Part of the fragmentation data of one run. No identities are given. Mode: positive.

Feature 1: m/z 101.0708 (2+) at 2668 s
m/z:
101.0710,60.0446,59.0606,57.0701,55.0545,53.0025
Height:
6,38,72,100,26,7

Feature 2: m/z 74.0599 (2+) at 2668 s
m/z:
74.0600,57.0337,56.0497
Height:
100,6,10

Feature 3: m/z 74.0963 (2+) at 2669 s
m/z:
74.0964,57.0338,56.0498
Height:
100,2,3

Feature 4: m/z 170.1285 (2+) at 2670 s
m/z:
170.1287,112.0757,111.0916,93.0572,92.0494,70.0651,68.0495,59.0606
Height:
11,3,100,7,7,15,8,6

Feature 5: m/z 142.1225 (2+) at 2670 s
m/z:
142.1227,114.0915,101.0959,101.0707,100.0867,100.0504,83.0854,69.0699,60.0445,59.0605,59.0493,57.0701,55.0545
Height:
9,6,4,3,16,10,12,2,10,9,2,100,51

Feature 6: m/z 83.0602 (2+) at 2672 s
m/z:
83.0603,56.0497,55.0545,53.0390,53.0025
Height:
25,16,100,2,3

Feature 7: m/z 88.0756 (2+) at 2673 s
m/z:
88.0756,72.9980,71.0491,70.0651,60.0446,56.0497
Height:
100,3,2,33,1,1

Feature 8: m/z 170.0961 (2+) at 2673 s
m/z:
170.0964,112.0755,111.0916,93.0572,92.0494,70.0652,68.0495,59.0606
Height:
86,4,100,8,7,16,8,5

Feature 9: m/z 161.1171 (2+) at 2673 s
m/z:
176.8414,158.9245,158.7122,147.3769,131.1165,107.0386,96.9951,94.5070,88.6830,87.0441,81.3717,59.0493,57.0701,53.8310
Height:
7,8,7,7,7,8,9,6,7,100,7,8,8,7

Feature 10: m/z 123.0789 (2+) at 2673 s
m/z:
129.6447,123.0803,113.1963,95.0855,82.0525,81.0698,80.8433,67.0542,57.5228
Height:
2,34,2,8,100,19,2,4,2

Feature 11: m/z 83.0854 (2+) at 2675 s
m/z:
83.0855,56.0498,55.0545,53.0025
Height:
9,18,100,4

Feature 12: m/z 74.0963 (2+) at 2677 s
m/z:
74.0964,57.0338,56.0497
Height:
100,2,2

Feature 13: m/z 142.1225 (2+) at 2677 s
m/z:
142.1226,101.0961,100.0869,100.0504,83.0854,60.0446,59.0606,59.0493,57.0701,55.0545
Height:
8,8,14,10,9,7,8,2,100,49

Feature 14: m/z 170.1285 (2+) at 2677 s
m/z:
170.1286,112.0757,111.0916,93.0572,92.0494,70.0651,68.0495,59.0606
Height:
9,3,100,7,9,15,7,6

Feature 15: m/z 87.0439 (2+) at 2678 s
m/z:
93.7363,92.4039,87.0440,74.0130,72.6876,70.0651,69.0905,69.0335,62.8230,59.0605,59.0493,54.8274,53.1881,53.0024
Height:
3,3,100,3,3,20,3,6,3,5,21,3,3,3

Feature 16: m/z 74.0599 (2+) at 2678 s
m/z:
74.0600,57.0338,56.0497
Height:
100,9,10

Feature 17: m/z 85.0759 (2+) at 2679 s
m/z:
104.9221,85.0760,76.0862,75.2170,68.0495,67.7923,59.0842,58.0654,55.8091,55.6093,55.0032
Height:
2,100,2,2,10,2,2,12,2,2,1

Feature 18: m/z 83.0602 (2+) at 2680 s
m/z:
83.0603,56.0498,55.0545,53.0389,53.0024
Height:
28,17,100,3,3

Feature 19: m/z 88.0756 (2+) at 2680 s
m/z:
88.0756,72.9980,70.0651,56.0497
Height:
100,4,34,1

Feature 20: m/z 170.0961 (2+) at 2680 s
m/z:
170.0964,112.0756,111.0916,93.0573,92.0494,70.0652,68.0495,59.0606
Height:
97,4,100,8,8,15,8,6

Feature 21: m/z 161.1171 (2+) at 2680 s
m/z:
169.1255,164.1006,148.5944,139.4725,133.0650,124.7986,120.0557,114.4129,106.0000,100.2419,87.0440,70.0013,68.0496,57.0701
Height:
7,6,8,6,9,6,9,6,6,6,100,6,6,12

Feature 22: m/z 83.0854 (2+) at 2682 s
m/z:
83.0855,56.0498,55.0545,53.0025
Height:
6,13,100,4

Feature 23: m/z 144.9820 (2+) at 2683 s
m/z:
121.9661,103.9555,89.0596,62.9292,57.0701
Height:
100,3,13,18,9

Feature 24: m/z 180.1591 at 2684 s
m/z:
138.0660,137.8180,124.8921,122.8779,111.0074,91.0646,72.0443,63.8871,55.0666
Height:
100,79,72,74,76,65,99,57,63

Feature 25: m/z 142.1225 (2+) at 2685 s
m/z:
142.1227,101.0960,100.0869,100.0505,83.0854,60.0445,59.0605,57.0701,55.0545
Height:
6,7,14,11,8,7,8,100,44

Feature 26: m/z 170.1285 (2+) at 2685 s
m/z:
170.1287,112.0757,111.0916,93.0573,92.0495,70.0652,68.0495,59.0606
Height:
9,3,100,9,8,14,9,5

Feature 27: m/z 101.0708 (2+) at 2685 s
m/z:
101.0709,60.0446,59.0606,57.0702,55.0545,53.0025
Height:
6,38,76,100,23,7

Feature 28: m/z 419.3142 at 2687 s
m/z:
149.0233,85.1011,71.0855,57.0701
Height:
96,45,100,58

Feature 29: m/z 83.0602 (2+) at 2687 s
m/z:
83.0603,56.0498,55.0545,53.0389,53.0025
Height:
39,19,100,3,3

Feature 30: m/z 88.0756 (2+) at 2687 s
m/z:
88.0756,72.9980,71.0491,70.0652,60.0445,56.0497
Height:
100,3,2,33,1,1

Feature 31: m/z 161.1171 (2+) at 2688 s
m/z:
176.7086,147.7502,134.5649,119.0854,115.7766,107.7440,100.1460,96.9953,89.1735,87.0440,76.4069,67.1384,57.0701,53.3182
Height:
6,5,5,5,5,6,5,5,4,100,5,4,5,4

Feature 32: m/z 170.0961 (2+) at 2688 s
m/z:
170.0964,112.0756,111.0916,93.0572,92.0494,70.0652,68.0495,59.0606
Height:
100,4,97,7,9,15,8,7

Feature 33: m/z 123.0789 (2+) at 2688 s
m/z:
123.0803,95.0854,91.0308,82.0525,81.0698,79.0541,67.0542
Height:
44,3,2,100,17,2,4

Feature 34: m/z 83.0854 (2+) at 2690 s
m/z:
83.0855,56.0498,55.0545,53.0389
Height:
10,19,100,2

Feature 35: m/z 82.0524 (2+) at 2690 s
m/z:
99.9541,97.1334,93.8462,82.0524,75.1446,73.3918,66.5301,66.3260,62.5874,55.0375
Height:
47,54,48,100,44,44,45,39,54,89

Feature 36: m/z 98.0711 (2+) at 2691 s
m/z:
113.6261,105.4649,98.0712,93.4175,81.0696,81.0447,76.9226,71.0604,70.0651,65.5062,57.0449,54.0341
Height:
1,1,100,1,2,56,1,1,1,1,24,17

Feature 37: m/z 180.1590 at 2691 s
m/z:
139.0029,89.1064,74.0002,64.0123,54.0828
Height:
100,79,73,68,59

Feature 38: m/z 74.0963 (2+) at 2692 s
m/z:
74.0963,57.0337,56.0497
Height:
100,2,4

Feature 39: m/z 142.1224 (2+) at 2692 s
m/z:
142.1227,114.0913,101.0961,100.0868,100.0504,83.0854,60.0445,59.0606,57.0701,55.0545
Height:
8,6,7,18,13,9,7,8,100,47

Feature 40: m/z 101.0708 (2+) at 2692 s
m/z:
101.0709,60.0446,59.0606,58.0289,57.0701,55.0545,53.0025
Height:
9,38,100,3,88,22,5

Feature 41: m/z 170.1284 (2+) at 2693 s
m/z:
170.1286,112.0754,111.0916,93.0572,92.0494,70.0651,68.0495,59.0606
Height:
11,3,100,7,8,15,8,7

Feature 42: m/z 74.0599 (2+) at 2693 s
m/z:
74.0600,57.0337,56.0498
Height:
100,6,13

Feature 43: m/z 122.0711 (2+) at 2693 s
m/z:
122.0712,104.0705,95.0603,85.4487,82.1895,82.0525,81.0447,76.6496,76.2365,63.3058,62.3498,57.0097,56.0497,54.0341
Height:
100,4,3,1,1,9,12,1,1,1,1,1,1,3

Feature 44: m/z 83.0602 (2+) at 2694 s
m/z:
83.0603,56.0498,55.0545,53.0388
Height:
48,26,100,3

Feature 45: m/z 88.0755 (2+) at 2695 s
m/z:
88.0756,72.9980,71.0491,70.0652
Height:
100,3,1,33

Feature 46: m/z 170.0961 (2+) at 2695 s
m/z:
170.0963,112.0756,111.0916,93.0572,92.0494,70.0651,68.0495,59.0606
Height:
100,4,91,8,9,13,9,6

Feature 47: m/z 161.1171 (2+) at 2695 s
m/z:
156.1974,134.0712,120.0555,113.9523,104.8546,103.1725,98.8037,93.3947,90.3127,87.0440,68.0495,57.0701,56.1516,53.8012
Height:
7,10,8,7,7,7,6,6,6,100,8,15,7,6

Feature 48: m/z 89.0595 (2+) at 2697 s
m/z:
107.0699,102.5585,96.5170,93.8797,89.0596,87.1353,77.8532,72.0807,72.0443,71.0684,70.4720,70.0009,68.9525,58.0290
Height:
4,3,3,3,100,4,4,5,6,5,3,3,3,29

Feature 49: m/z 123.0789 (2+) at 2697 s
m/z:
123.0801,95.0855,82.0525,81.0698,67.0542
Height:
18,4,100,7,2

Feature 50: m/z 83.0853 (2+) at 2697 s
m/z:
83.0854,56.0498,55.0545,53.0389,53.0025
Height:
9,24,100,3,4

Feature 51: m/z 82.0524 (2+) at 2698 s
m/z:
94.3535,91.1389,86.0469,82.0525,71.3941,63.8501,63.7390,62.7553,55.0375,54.0341,53.0094
Height:
22,20,24,100,20,22,21,20,96,26,21

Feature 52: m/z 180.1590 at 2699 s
m/z:
138.0661,137.0821,120.1118,107.8903,91.0538,72.0443,66.8872
Height:
99,73,89,79,74,100,58

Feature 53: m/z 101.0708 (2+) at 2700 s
m/z:
101.0709,60.0446,59.0606,58.0290,57.0701,55.0545,53.0025
Height:
7,39,100,3,90,21,5

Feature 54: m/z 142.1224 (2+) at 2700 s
m/z:
142.1229,114.0913,101.0959,100.0868,100.0504,83.0854,60.0445,59.0605,57.0701,55.0545
Height:
10,3,3,24,25,9,8,8,100,41

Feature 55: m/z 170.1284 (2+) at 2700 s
m/z:
170.1286,112.0756,111.0916,93.0572,92.0494,70.0651,68.0495,59.0606
Height:
7,4,100,10,7,16,7,7

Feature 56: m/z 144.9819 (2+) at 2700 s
m/z:
144.9821,121.9661,103.9556,89.0597,86.0598,62.9292,57.0701
Height:
2,100,3,10,3,16,7

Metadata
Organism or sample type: Mus musculus
MS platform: Thermo Exactive Plus Orbitrap
Material: bone marrow-derived macrophages
Treatment: cystine starvation plus LPS
Genotype: wild type
Time: 9 h
Method: HILIC, positive mode
Run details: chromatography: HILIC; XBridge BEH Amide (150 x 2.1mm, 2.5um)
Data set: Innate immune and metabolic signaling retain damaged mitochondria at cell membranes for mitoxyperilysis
